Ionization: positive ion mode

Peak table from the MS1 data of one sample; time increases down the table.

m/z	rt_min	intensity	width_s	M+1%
232.927	0.12	7.4e3	3	-
232.930	0.20	7.8e3	6	-
218.154	0.25	1.2e4	5	-
232.930	0.25	7.5e3	4	-
255.000	0.25	4.8e3	4	-
139.988	0.26	2.2e4	2	-
98.961	0.26	5.2e3	2	-
295.122	0.27	5.8e3	2	-
271.920	0.27	5.2e3	4	-
289.491	0.29	2.0e4	2	-
203.223	0.29	1.8e4	2	-
313.169	0.29	1.3e4	2	53
433.732	0.29	8.2e3	2	43
146.165	0.29	2.4e4	2	10
129.138	0.29	2.0e4	2	9
112.112	0.29	1.7e4	2	7
220.640	0.29	8.8e3	2	-
388.657	0.29	7.4e3	2	36
254.637	0.29	6.0e3	2	26
246.794	0.30	1.7e4	2	-
319.160	0.30	6.5e3	2	31
275.987	0.30	6.1e3	14	-
303.037	0.30	9.8e3	1	-
125.038	0.30	8.5e3	2	-
210.136	0.30	7.4e3	2	20
186.036	0.30	5.1e3	2	-
223.990	0.31	2.6e4	1	-
169.046	0.31	2.6e4	1	-
141.052	0.31	2.5e4	2	-
95.060	0.31	2.0e4	2	6
146.031	0.31	1.9e4	2	-
151.036	0.31	1.5e4	2	17
178.121	0.31	1.4e4	2	-
82.014	0.31	1.4e4	2	-
239.969	0.31	1.4e4	2	-
262.010	0.31	1.2e4	2	-
198.941	0.31	1.1e4	2	-
124.040	0.31	9.6e3	2	-
186.636	0.31	8.7e3	2	-
225.991	0.31	7.6e3	1	-
